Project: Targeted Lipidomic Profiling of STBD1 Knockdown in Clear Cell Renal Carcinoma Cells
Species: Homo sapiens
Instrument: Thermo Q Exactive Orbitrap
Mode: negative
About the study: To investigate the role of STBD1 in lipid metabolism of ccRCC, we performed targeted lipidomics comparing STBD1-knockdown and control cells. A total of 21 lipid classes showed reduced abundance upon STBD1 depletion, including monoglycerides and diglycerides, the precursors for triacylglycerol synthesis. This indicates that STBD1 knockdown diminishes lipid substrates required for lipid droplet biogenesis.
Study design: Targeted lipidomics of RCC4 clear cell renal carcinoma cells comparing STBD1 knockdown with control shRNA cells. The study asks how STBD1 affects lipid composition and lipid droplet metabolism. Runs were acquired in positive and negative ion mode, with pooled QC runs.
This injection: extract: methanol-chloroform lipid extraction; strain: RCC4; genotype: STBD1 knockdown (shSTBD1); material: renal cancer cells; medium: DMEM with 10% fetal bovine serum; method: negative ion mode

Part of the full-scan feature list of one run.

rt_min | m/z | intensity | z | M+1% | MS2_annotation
7.98 | 809.516 | 4.0e5 | - | - |
8.01 | 762.507 | 2.4e6 | 1 | 49 |
8.01 | 830.495 | 3.3e5 | 1 | 67 |
8.01 | 788.546 | 2.7e5 | 1 | 48 | PC 33:2, C41H78NO8P [M+HCOO]-
8.06 | 850.560 | 1.3e6 | 1 | 53 | PC 38:6, C46H80NO8P [M+HCOO]-
8.06 | 883.541 | 7.6e5 | 1 | 41 |
8.06 | 903.522 | 3.5e5 | 1 | 50 | C44H81NaO15P-
8.06 | 951.529 | 2.7e5 | 1 | 42 |
8.09 | 747.566 | 1.5e7 | 1 | 44 |
8.09 | 906.616 | 6.0e6 | 1 | 51 | C47H88NO15-
8.09 | 815.554 | 2.2e6 | 1 | 48 |
8.09 | 974.603 | 1.1e6 | 1 | 54 |
8.09 | 860.610 | 6.3e5 | 1 | 59 |
8.09 | 687.544 | 6.1e5 | 1 | 46 |
8.09 | 1609.181 | 2.3e5 | - | - |
8.09 | 1450.134 | 2.2e5 | 1 | 126 |
8.12 | 835.534 | 8.0e6 | 1 | 47 |
8.12 | 737.537 | 7.9e5 | 1 | 40 |
8.12 | 896.587 | 7.1e5 | 1 | 60 | C46H87NO13 [M+Cl]-
8.14 | 834.529 | 2.1e6 | - | - |
8.14 | 799.550 | 1.4e6 | - | - | PG 38:3, C44H81O10P [M-H]-
8.14 | 876.576 | 1.2e6 | 1 | 51 | PC 40:7, C48H82NO8P [M+HCOO]-
8.14 | 738.508 | 7.0e5 | 1 | 37 |
8.14 | 873.549 | 4.4e5 | 1 | 33 |
8.14 | 473.282 | 4.2e5 | 1 | 30 |
8.14 | 937.581 | 3.7e5 | - | - | PI 42:6, C51H87O13P [M-H]-
8.14 | 505.351 | 3.6e5 | - | - |
8.14 | 856.511 | 3.4e5 | 1 | 44 |
8.14 | 486.278 | 3.4e5 | - | - |
8.14 | 265.148 | 3.4e5 | - | - |
8.14 | 530.270 | 2.6e5 | - | - |
8.14 | 674.512 | 2.5e5 | - | - |
8.17 | 861.550 | 1.4e7 | 1 | 52 |
8.17 | 760.558 | 7.3e5 | 1 | 46 |
8.17 | 761.533 | 6.0e5 | - | - | PG 35:1, C41H79O10P [M-H]-
8.17 | 700.528 | 2.6e5 | - | - | C39H76NO7P [M-H]-
8.17 | 545.346 | 2.6e5 | - | - |
8.20 | 750.529 | 6.2e6 | 1 | 41 | PC 30:0, C38H76NO8P [M+HCOO]-
8.20 | 818.517 | 5.4e5 | 1 | 39 |
8.20 | 929.537 | 3.4e5 | 1 | 64 | C46H83NaO15P-
8.20 | 772.609 | 3.0e5 | - | - |
8.22 | 885.550 | 3.7e7 | 1 | 53 |
8.22 | 782.638 | 7.9e6 | 1 | 50 |
8.22 | 953.537 | 1.3e6 | 1 | 57 |
8.22 | 850.625 | 8.1e5 | 1 | 49 |
8.22 | 1021.523 | 3.4e5 | 1 | 65 |
8.22 | 722.616 | 3.1e5 | 1 | 35 |
8.22 | 787.550 | 2.4e5 | - | - |
8.25 | 911.565 | 4.5e6 | 1 | 54 | PI 40:5, C49H85O13P [M-H]-
8.25 | 585.329 | 2.2e6 | 1 | 50 |
8.25 | 1070.684 | 4.1e5 | 1 | 55 |
8.25 | 551.494 | 3.8e5 | - | - |
8.25 | 781.631 | 3.3e5 | - | - |
8.25 | 979.554 | 2.7e5 | - | - | C50H85NaO15P-
8.25 | 918.613 | 2.2e5 | 1 | 65 |
8.28 | 561.523 | 9.6e5 | 1 | 39 |
8.28 | 659.513 | 4.8e5 | 1 | 37 |
8.28 | 773.581 | 3.2e5 | 1 | 36 | C41H81N2O6P [M+HCOO]-
8.30 | 544.450 | 9.3e5 | 1 | 36 |
8.33 | 776.545 | 1.4e7 | 1 | 47 |
8.33 | 554.479 | 3.3e6 | 1 | 37 |
8.33 | 844.532 | 1.4e6 | 1 | 49 |
8.33 | 810.565 | 7.5e5 | 1 | 42 |
8.33 | 912.520 | 5.9e5 | 1 | 46 |
8.33 | 766.515 | 2.6e5 | 1 | 50 |
8.33 | 716.524 | 2.2e5 | 1 | 50 |
8.36 | 760.513 | 1.7e6 | 1 | 41 | PS 34:1, C40H76NO10P [M-H]-
8.38 | 826.561 | 2.7e6 | 1 | 53 |
8.38 | 894.548 | 2.9e5 | 1 | 46 |
8.41 | 836.581 | 3.1e5 | 1 | 61 | C47H83NO9P-
8.44 | 720.497 | 1.2e7 | 1 | 46 | C41H71NO7P-
8.44 | 747.518 | 3.0e6 | 1 | 43 |
8.44 | 788.524 | 2.7e6 | 1 | 53 |
8.44 | 786.529 | 1.7e6 | 1 | 39 | PS 36:2, C42H78NO10P [M-H]-
8.44 | 788.485 | 8.4e5 | 1 | 53 | C42H72NNaO9P-
8.44 | 810.529 | 6.1e5 | 1 | 59 |
8.44 | 856.472 | 2.4e5 | 1 | 41 |
8.47 | 852.576 | 2.9e6 | 1 | 55 | PC 38:5, C46H82NO8P [M+HCOO]-
8.47 | 920.564 | 2.8e5 | 1 | 42 |
8.47 | 873.550 | 2.2e5 | 1 | 53 |
8.49 | 734.534 | 5.7e6 | 1 | 42 |
8.49 | 580.495 | 5.2e6 | 1 | 34 | C35H66NO5-
8.49 | 761.553 | 1.8e6 | 1 | 45 |
8.49 | 858.540 | 1.3e6 | 1 | 62 |
8.49 | 836.544 | 1.0e6 | 1 | 54 | PS 40:5, C46H80NO10P [M-H]-
8.49 | 570.466 | 1.0e6 | 1 | 37 |
8.49 | 1420.061 | 5.6e5 | 1 | 106 |
8.49 | 783.573 | 5.5e5 | 1 | 61 |
8.49 | 597.485 | 4.5e5 | 1 | 33 |
8.49 | 694.472 | 2.4e5 | - | - |
8.49 | 648.483 | 2.2e5 | - | - |
8.49 | 815.506 | 2.2e5 | 1 | 37 |
8.52 | 744.563 | 3.4e7 | 1 | 47 |
8.52 | 812.551 | 2.5e6 | 1 | 49 |
8.52 | 746.514 | 2.5e6 | - | - |
8.52 | 698.557 | 1.6e6 | 1 | 49 |
8.52 | 908.632 | 9.7e5 | 1 | 53 | C47H90NO15-
8.52 | 1446.077 | 3.2e5 | 1 | 109 |
8.52 | 880.539 | 2.6e5 | 1 | 61 |
8.52 | 814.500 | 2.1e5 | - | - |
8.54 | 749.581 | 6.9e6 | 1 | 42 | SM 34:0;O2, C39H81N2O6P [M+HCOO]-
8.54 | 878.591 | 8.7e5 | 1 | 52 | PC 40:6, C48H84NO8P [M+HCOO]-
8.54 | 817.569 | 6.4e5 | 1 | 53 |
8.54 | 773.534 | 4.4e5 | 1 | 64 | PG 36:2, C42H79O10P [M-H]-
8.54 | 689.559 | 3.2e5 | 1 | 39 |
8.57 | 802.560 | 1.0e7 | 1 | 48 | PC 34:2, C42H80NO8P [M+HCOO]-
8.57 | 834.565 | 2.7e5 | 1 | 56 |
8.60 | 688.492 | 1.3e6 | 1 | 45 |
8.60 | 870.548 | 1.0e6 | 1 | 44 |
8.60 | 938.536 | 3.2e5 | 1 | 47 |
8.63 | 722.513 | 1.3e6 | 1 | 50 | C41H74NO7P [M-H]-
8.65 | 887.566 | 7.0e6 | 1 | 54 | PI 38:3, C47H85O13P [M-H]-
8.65 | 849.550 | 5.1e5 | 1 | 53 | PI 35:1, C44H83O13P [M-H]-
8.65 | 955.554 | 4.4e5 | 1 | 69 | C48H85NaO15P-
8.68 | 738.508 | 1.9e6 | 1 | 45 | PE 36:4, C41H74NO8P [M-H]-
8.68 | 770.579 | 2.3e5 | 1 | 48 |
8.68 | 1076.638 | 2.1e5 | 1 | 64 |
8.71 | 828.576 | 7.0e6 | 1 | 50 |
8.71 | 775.550 | 1.2e6 | - | - |
8.71 | 896.563 | 7.6e5 | 1 | 50 |
8.71 | 875.566 | 3.8e5 | 1 | 55 | PI 37:2, C46H85O13P [M-H]-
8.71 | 761.583 | 2.9e5 | 1 | 53 |
8.71 | 964.550 | 2.4e5 | 1 | 60 |
8.73 | 714.508 | 2.6e6 | 1 | 44 | PE 34:2, C39H74NO8P [M-H]-
8.73 | 556.495 | 6.1e5 | 1 | 34 | C33H66NO5-
8.73 | 782.496 | 2.8e5 | 1 | 58 | C40H74NNaO10P-
8.76 | 764.522 | 6.0e6 | 1 | 47 |
8.76 | 832.510 | 6.7e5 | 1 | 56 |
8.76 | 900.498 | 2.7e5 | 1 | 54 |
8.76 | 801.567 | 2.2e5 | - | - | PG 38:2, C44H83O10P [M-H]-
8.79 | 790.537 | 1.0e6 | - | - |
8.79 | 836.580 | 7.4e5 | 1 | 50 |
8.81 | 1174.764 | 4.8e5 | - | - |
8.81 | 862.597 | 2.8e5 | 1 | 60 |
8.84 | 797.604 | 3.7e7 | 1 | 46 |
8.84 | 865.591 | 2.2e6 | 1 | 50 |
8.84 | 1550.208 | 5.8e5 | 1 | 92 |
8.84 | 737.583 | 5.5e5 | 1 | 49 |
8.84 | 787.575 | 5.4e5 | 1 | 44 |
8.84 | 933.579 | 4.9e5 | 1 | 56 |
8.84 | 1618.195 | 2.5e5 | - | - |
8.87 | 746.513 | 1.5e7 | 1 | 45 |
8.87 | 796.598 | 2.3e6 | - | - |
8.87 | 1175.776 | 8.7e5 | 1 | 88 | C73H107O12-
8.87 | 814.501 | 6.7e5 | 1 | 52 |
8.87 | 674.455 | 5.3e5 | 1 | 39 |
8.87 | 1499.117 | 3.6e5 | 1 | 88 |
8.87 | 1277.052 | 3.2e5 | 1 | 103 |
8.87 | 434.782 | 3.1e5 | - | - |
8.89 | 575.539 | 7.7e7 | 1 | 38 |
8.89 | 565.510 | 7.3e6 | 1 | 36 |
8.89 | 574.533 | 5.0e6 | - | - |
8.89 | 529.533 | 2.3e6 | 1 | 35 |
8.89 | 643.526 | 7.7e5 | 1 | 39 |
8.89 | 564.503 | 5.2e5 | - | - |
8.89 | 614.550 | 5.2e5 | 1 | 40 |
8.89 | 810.565 | 3.8e5 | 1 | 58 | C44H80NO7P [M+HCOO]-
8.89 | 1068.058 | 3.4e5 | 1 | 88 |
8.92 | 790.561 | 3.0e6 | 1 | 50 |
8.92 | 592.529 | 1.4e6 | 1 | 34 |
8.92 | 812.545 | 8.2e5 | 1 | 53 |
8.92 | 689.516 | 6.0e5 | 1 | 51 |
8.92 | 609.459 | 2.4e5 | - | - |
8.92 | 611.458 | 2.1e5 | - | - |
8.94 | 746.579 | 6.7e6 | 1 | 52 | C41H80NO10-
8.94 | 772.529 | 3.9e6 | 1 | 46 | C45H76NO7P [M-H]-
8.94 | 736.550 | 1.9e6 | 1 | 50 |
8.94 | 568.494 | 1.0e6 | 1 | 40 |
8.94 | 814.565 | 4.3e5 | 1 | 45 |
8.94 | 700.573 | 3.7e5 | - | - |
8.94 | 858.549 | 2.7e5 | - | - |
8.97 | 740.524 | 3.6e6 | 1 | 42 | PE 36:3, C41H76NO8P [M-H]-
8.97 | 854.592 | 1.7e6 | 1 | 48 | PC 38:4, C46H84NO8P [M+HCOO]-
8.97 | 913.581 | 1.5e6 | 1 | 51 | PI 40:4, C49H87O13P [M-H]-
8.97 | 840.517 | 3.1e5 | 1 | 65 |
8.97 | 808.512 | 2.7e5 | 1 | 54 |
9.00 | 887.566 | 3.2e6 | 1 | 50 |
9.00 | 760.550 | 2.3e5 | - | - |
9.03 | 816.577 | 2.4e6 | 1 | 52 | PC 35:2, C43H82NO8P [M+HCOO]-
9.03 | 734.512 | 4.1e5 | 1 | 49 |
9.03 | 598.506 | 3.1e5 | 1 | 42 |
9.03 | 884.564 | 2.6e5 | 1 | 50 |
9.03 | 955.553 | 2.6e5 | 1 | 50 |
9.05 | 764.524 | 5.9e6 | 1 | 53 |
9.05 | 832.512 | 6.6e5 | 1 | 50 | C44H76NNaO10P-
9.08 | 837.550 | 1.0e6 | 1 | 45 | PI 34:0, C43H83O13P [M-H]-
9.08 | 939.597 | 5.5e5 | 1 | 52 | PI 42:5, C51H89O13P [M-H]-
9.08 | 875.567 | 3.0e5 | 1 | 43 | PI 37:2, C46H85O13P [M-H]-
9.08 | 900.499 | 2.3e5 | 1 | 56 |
9.11 | 812.581 | 1.2e6 | 1 | 49 | C44H82NO7P [M+HCOO]-
9.11 | 758.579 | 8.3e5 | 1 | 49 | C42H80NO10-
9.14 | 709.552 | 2.7e6 | 1 | 45 |
9.14 | 774.545 | 5.4e5 | - | - |
9.14 | 777.541 | 3.2e5 | 1 | 49 |
9.14 | 786.566 | 2.1e5 | - | - |
9.16 | 762.566 | 1.2e6 | 1 | 46 | C41H81NO9P-
9.16 | 838.597 | 9.3e5 | 1 | 50 | C46H84NO7P [M+HCOO]-
9.19 | 863.566 | 1.5e7 | 1 | 50 |
9.19 | 931.553 | 7.5e5 | 1 | 56 | C46H85NaO15P-
9.19 | 702.508 | 4.7e5 | 1 | 47 |
9.19 | 999.539 | 2.1e5 | 1 | 63 |
9.22 | 722.513 | 2.3e7 | 1 | 46 | C41H73NO7P-
9.22 | 790.501 | 1.7e6 | 1 | 47 | C42H74NNaO9P-
9.22 | 672.498 | 1.0e6 | 1 | 46 |
9.22 | 858.488 | 4.8e5 | 1 | 50 |
9.22 | 1446.033 | 2.3e5 | 1 | 91 | C82H147N2O14P2-
9.24 | 878.592 | 9.3e5 | 1 | 57 |
9.24 | 752.522 | 3.2e5 | 1 | 56 | PE 37:4, C42H76NO8P [M-H]-
9.24 | 842.592 | 2.9e5 | 1 | 63 |
9.24 | 473.283 | 2.2e5 | - | - |
9.27 | 748.529 | 1.5e7 | 1 | 46 | C43H75NO7P-
9.27 | 766.539 | 1.5e6 | 1 | 51 |
9.27 | 816.517 | 1.2e6 | 1 | 49 |
9.27 | 901.581 | 6.9e5 | 1 | 53 | PI 39:3, C48H87O13P [M-H]-
9.27 | 934.648 | 4.6e5 | 1 | 51 | C49H92NO15-
9.27 | 884.504 | 3.3e5 | 1 | 65 |
9.27 | 760.528 | 2.8e5 | - | - | C44H76NO7P [M-H]-
9.30 | 728.524 | 1.1e6 | 1 | 51 | PE 35:2, C40H76NO8P [M-H]-
9.32 | 774.544 | 1.5e6 | - | - | C45H77NO7P-
9.32 | 880.607 | 1.3e6 | 1 | 51 | PC 40:5, C48H86NO8P [M+HCOO]-
9.32 | 788.581 | 1.0e6 | 1 | 40 | C42H82NO7P [M+HCOO]-
9.32 | 775.597 | 1.0e6 | 1 | 51 | SM 36:1;O2, C41H83N2O6P [M+HCOO]-
9.32 | 577.554 | 2.8e5 | - | - |
9.35 | 889.581 | 1.9e6 | 1 | 50 | PI 38:2, C47H87O13P [M-H]-
9.35 | 846.548 | 8.9e5 | 1 | 44 |
9.35 | 914.536 | 2.8e5 | 1 | 43 |
9.35 | 762.530 | 2.8e5 | 1 | 48 |
9.38 | 778.561 | 9.5e6 | 1 | 45 |
9.40 | 724.529 | 2.7e6 | 1 | 44 | C41H75NO7P-
9.40 | 906.623 | 7.7e5 | 1 | 57 | PC 42:6, C50H88NO8P [M+HCOO]-
9.40 | 940.550 | 3.8e5 | 1 | 52 |
9.40 | 1538.138 | 2.5e5 | 1 | 99 |
9.43 | 872.564 | 2.2e6 | 1 | 51 |
9.43 | 698.513 | 1.5e6 | 1 | 46 | C39H74NO7P [M-H]-
9.43 | 803.570 | 2.2e5 | - | - |
9.46 | 804.576 | 7.1e7 | 1 | 49 |
9.46 | 788.545 | 1.1e7 | 1 | 46 |
9.46 | 750.543 | 2.7e6 | 1 | 49 | C43H78NO7P [M-H]-
9.46 | 1564.152 | 1.8e6 | 1 | 85 |
9.46 | 744.555 | 1.1e6 | 1 | 55 |
9.46 | 760.529 | 6.2e5 | 1 | 53 | C44H76NO7P [M-H]-
9.46 | 794.547 | 5.5e5 | 1 | 40 |
9.46 | 1548.121 | 4.7e5 | 1 | 84 |
9.48 | 814.560 | 3.6e5 | 1 | 50 | PS 38:2, C44H82NO10P [M-H]-
9.48 | 1632.141 | 2.3e5 | 1 | 99 |
9.51 | 775.549 | 1.7e6 | 1 | 65 | PG 36:1, C42H81O10P [M-H]-
9.51 | 1590.168 | 7.1e5 | 1 | 101 |
9.54 | 582.510 | 3.4e7 | 1 | 39 | C35H68NO5-
9.54 | 572.482 | 2.7e6 | 1 | 35 |
9.54 | 854.592 | 1.6e6 | 1 | 52 | PC 38:4, C46H84NO8P [M+HCOO]-
9.54 | 536.505 | 9.3e5 | 1 | 36 |
9.54 | 650.498 | 3.7e5 | 1 | 33 |
9.54 | 621.521 | 2.7e5 | - | - |
9.56 | 830.592 | 3.0e7 | 1 | 49 | PC 36:2, C44H84NO8P [M+HCOO]-
9.56 | 880.608 | 8.4e5 | 1 | 51 | PC 40:5, C48H86NO8P [M+HCOO]-
9.56 | 599.501 | 4.7e5 | 1 | 37 |
9.56 | 838.621 | 4.0e5 | 1 | 47 |
9.56 | 1616.184 | 3.9e5 | 1 | 91 |
9.56 | 770.570 | 3.1e5 | 1 | 62 |
9.56 | 681.428 | 2.2e5 | 1 | 59 |
9.59 | 814.597 | 4.0e5 | 1 | 55 |
9.62 | 748.529 | 7.5e6 | 1 | 46 | C43H75NO7P-
9.62 | 898.579 | 1.4e6 | 1 | 54 |
9.62 | 889.583 | 8.4e5 | 1 | 52 | PI 38:2, C47H87O13P [M-H]-
9.62 | 774.545 | 5.9e5 | - | - |
9.62 | 820.563 | 3.7e5 | 1 | 58 |
9.64 | 690.508 | 8.3e5 | 1 | 47 | PE 32:0, C37H74NO8P [M-H]-
9.64 | 617.582 | 7.6e5 | 1 | 43 |
9.64 | 816.517 | 4.3e5 | 1 | 50 |
9.64 | 802.561 | 3.4e5 | - | - | C43H82NO10P [M-H]-
9.64 | 966.566 | 3.3e5 | 1 | 54 |
9.64 | 762.541 | 2.2e5 | - | - |
9.67 | 776.583 | 2.2e5 | 1 | 37 |
9.70 | 772.595 | 3.5e6 | 1 | 50 | C43H82NO10-
9.70 | 818.569 | 6.8e5 | 1 | 44 | PE 42:6, C47H82NO8P [M-H]-
9.70 | 840.579 | 2.3e5 | 1 | 56 |
9.70 | 877.581 | 2.3e5 | 1 | 57 | PI 37:1, C46H87O13P [M-H]-
9.73 | 724.529 | 2.7e6 | 1 | 45 |
9.73 | 608.526 | 9.0e5 | 1 | 39 |
9.73 | 762.568 | 6.6e5 | 1 | 44 |
9.73 | 792.580 | 2.8e5 | 1 | 66 |
9.73 | 598.498 | 2.4e5 | - | - |
9.73 | 792.517 | 2.1e5 | 1 | 45 |
9.75 | 716.524 | 1.7e7 | 1 | 43 | PE 34:1, C39H76NO8P [M-H]-
9.75 | 784.511 | 1.2e6 | 1 | 48 |
9.75 | 777.613 | 4.0e5 | 1 | 48 | SM 36:0;O2, C41H85N2O6P [M+HCOO]-
9.75 | 852.498 | 3.1e5 | 1 | 51 |
9.78 | 915.597 | 6.0e5 | 1 | 60 | PI 40:3, C49H89O13P [M-H]-
9.78 | 686.513 | 4.7e5 | 1 | 41 |
9.81 | 1464.894 | 1.7e6 | 1 | 90 |
9.81 | 736.529 | 1.0e6 | 1 | 45 |
9.81 | 834.527 | 8.9e5 | 1 | 48 |
9.83 | 766.539 | 1.5e7 | 1 | 49 |
9.83 | 1510.082 | 4.7e5 | 1 | 80 |
9.83 | 1438.878 | 4.6e5 | 1 | 80 |
9.83 | 762.542 | 3.7e5 | 1 | 56 |
9.83 | 902.514 | 2.2e5 | 1 | 44 |
9.86 | 742.540 | 3.1e7 | 1 | 46 |
9.86 | 792.554 | 3.0e6 | 1 | 49 | PE 40:5, C45H80NO8P [M-H]-
9.86 | 1486.084 | 4.8e5 | 1 | 95 |
9.89 | 810.527 | 2.4e6 | 1 | 47 |
9.89 | 860.540 | 2.3e5 | 1 | 50 |
9.91 | 1261.814 | 1.7e6 | 1 | 73 |
9.91 | 878.514 | 6.1e5 | 1 | 46 |
9.91 | 903.597 | 3.8e5 | 1 | 52 | PI 39:2, C48H89O13P [M-H]-
9.91 | 1329.802 | 2.1e5 | 1 | 72 |
9.94 | 1235.799 | 7.3e5 | 1 | 67 |
9.94 | 864.612 | 3.9e5 | 1 | 51 |
9.97 | 584.526 | 1.3e7 | 1 | 40 |
9.97 | 574.497 | 4.3e6 | 1 | 38 |
9.97 | 601.517 | 1.4e6 | 1 | 36 |
9.97 | 762.567 | 1.0e6 | 1 | 44 | C41H81NO9P-
9.97 | 698.503 | 7.2e5 | 1 | 52 |
9.97 | 652.514 | 4.7e5 | 1 | 42 |
9.97 | 538.521 | 3.3e5 | 1 | 36 |
9.97 | 623.537 | 2.3e5 | 1 | 50 |
9.97 | 618.447 | 2.1e5 | 1 | 54 |
9.99 | 1464.894 | 3.0e5 | 1 | 91 |
9.99 | 792.580 | 2.8e5 | 1 | 45 | PC 33:0, C41H82NO8P [M+HCOO]-
9.99 | 829.763 | 2.2e5 | 1 | 56 |
10.05 | 774.545 | 1.1e7 | 1 | 49 | C45H77NO7P-
10.05 | 788.582 | 1.6e6 | 1 | 45 |
10.05 | 856.607 | 1.4e6 | 1 | 57 | PC 38:3, C46H86NO8P [M+HCOO]-
10.05 | 842.532 | 1.2e6 | 1 | 50 |
10.05 | 910.519 | 3.8e5 | 1 | 52 |
10.08 | 818.593 | 2.8e6 | 1 | 50 |
10.08 | 724.529 | 9.7e5 | 1 | 46 |
10.08 | 766.708 | 4.6e5 | 1 | 49 |
10.08 | 886.580 | 3.7e5 | 1 | 53 |
10.08 | 793.727 | 2.4e5 | 1 | 50 |
10.10 | 844.608 | 1.5e6 | 1 | 55 | PC 37:2, C45H86NO8P [M+HCOO]-
10.10 | 776.736 | 6.7e5 | 1 | 52 |
10.10 | 814.597 | 4.5e5 | 1 | 49 | C44H84NO7P [M+HCOO]-
10.10 | 882.623 | 3.1e5 | 1 | 55 | PC 40:4, C48H88NO8P [M+HCOO]-
10.10 | 866.628 | 2.7e5 | 1 | 52 |
10.10 | 890.714 | 2.3e5 | 1 | 75 |
10.13 | 774.609 | 1.3e6 | 1 | 47 | C43H84NO10-
10.16 | 764.582 | 3.3e6 | 1 | 43 |
10.16 | 596.526 | 1.3e6 | 1 | 40 |
10.16 | 586.498 | 5.2e5 | 1 | 40 |
10.16 | 1466.909 | 3.9e5 | 1 | 82 |
10.16 | 832.568 | 3.5e5 | 1 | 52 |
10.16 | 865.582 | 2.4e5 | 1 | 56 | PI 36:0, C45H87O13P [M-H]-
10.18 | 891.597 | 9.9e5 | 1 | 52 |
10.21 | 777.564 | 2.2e6 | - | - |
10.21 | 584.526 | 7.8e5 | 1 | 42 |
10.21 | 844.548 | 5.7e5 | 1 | 53 | C46H80NNaO9P-
10.21 | 574.497 | 2.6e5 | 1 | 38 |
10.24 | 790.597 | 6.9e6 | 1 | 48 |
10.24 | 858.584 | 8.7e5 | 1 | 50 |
10.24 | 1263.830 | 3.6e5 | 1 | 80 |
10.24 | 926.572 | 3.2e5 | 1 | 49 |
10.26 | 674.513 | 1.0e6 | 1 | 39 | C37H73NO7P-
10.26 | 802.577 | 5.1e5 | 1 | 56 | C47H82NO7P [M-H]-
10.26 | 1176.762 | 2.6e5 | 1 | 60 |
10.29 | 816.613 | 1.4e6 | 1 | 54 | C44H86NO7P [M+HCOO]-
10.29 | 840.613 | 5.8e5 | 1 | 57 | C46H86NO7P [M+HCOO]-
10.32 | 768.555 | 3.5e6 | 1 | 49 |
10.32 | 836.543 | 4.0e5 | 1 | 50 |
10.34 | 730.540 | 2.3e6 | 1 | 44 |
10.34 | 768.517 | 1.5e6 | 1 | 54 |
10.34 | 836.504 | 4.2e5 | 1 | 47 |
10.34 | 798.529 | 2.3e5 | 1 | 45 |
10.37 | 700.529 | 2.1e7 | 1 | 43 | C39H75NO7P-
10.37 | 750.544 | 1.7e7 | 1 | 48 | C43H77NO7P-
10.37 | 756.555 | 8.7e5 | 1 | 48 |
10.37 | 1121.887 | 6.2e5 | 1 | 72 |
10.37 | 1452.079 | 3.0e5 | 1 | 85 |
10.37 | 473.283 | 2.5e5 | 1 | 33 |
10.40 | 818.532 | 1.3e6 | 1 | 49 | C44H78NNaO9P-
10.40 | 886.519 | 4.0e5 | 1 | 42 |
10.42 | 776.560 | 5.8e6 | 1 | 48 | C45H79NO7P-
10.42 | 726.545 | 4.3e6 | 1 | 48 | C41H77NO7P-
10.42 | 844.548 | 6.0e5 | 1 | 43 | C46H80NNaO9P-
10.42 | 917.613 | 3.6e5 | 1 | 63 | PI 40:2, C49H91O13P [M-H]-
10.45 | 794.532 | 4.4e5 | 1 | 49 | C42H78NNaO9P-
10.45 | 676.529 | 4.0e5 | 1 | 41 | C37H75NO7P-
10.50 | 908.639 | 3.3e5 | 1 | 59 | PC 42:5, C50H90NO8P [M+HCOO]-
10.53 | 702.544 | 3.1e6 | 1 | 42 | C39H77NO7P-
10.53 | 874.579 | 5.0e5 | 1 | 48 |
10.53 | 770.531 | 3.9e5 | 1 | 46 |
10.53 | 803.629 | 2.2e5 | 1 | 45 | SM 38:1;O2, C43H87N2O6P [M+HCOO]-
10.56 | 806.592 | 3.9e6 | 1 | 50 |
10.56 | 1014.709 | 2.3e5 | 1 | 57 |
10.58 | 752.560 | 3.5e6 | 1 | 48 |
10.58 | 728.559 | 9.5e5 | 1 | 43 |
10.58 | 816.576 | 6.6e5 | 1 | 46 | PS 38:1, C44H84NO10P [M-H]-
10.58 | 820.548 | 3.5e5 | 1 | 43 |
10.58 | 598.542 | 2.9e5 | 1 | 33 |
10.61 | 778.575 | 1.8e6 | 1 | 54 |
10.61 | 842.591 | 4.7e5 | 1 | 51 | PS 40:2, C46H86NO10P [M-H]-
10.63 | 832.608 | 2.2e7 | 1 | 51 |
10.63 | 794.571 | 7.2e5 | 1 | 54 | PE 40:4, C45H82NO8P [M-H]-
10.63 | 855.660 | 4.7e5 | 1 | 54 | SM 42:3;O2, C47H91N2O6P [M+HCOO]-
10.63 | 1620.214 | 3.1e5 | 1 | 99 |
10.66 | 858.623 | 4.4e6 | 1 | 51 | PC 38:2, C46H88NO8P [M+HCOO]-
10.66 | 900.595 | 2.3e6 | 1 | 49 |
10.66 | 768.555 | 1.1e6 | 1 | 50 | PE 38:3, C43H80NO8P [M-H]-
10.66 | 822.580 | 4.7e5 | 1 | 57 |
10.66 | 926.611 | 4.6e5 | 1 | 48 |
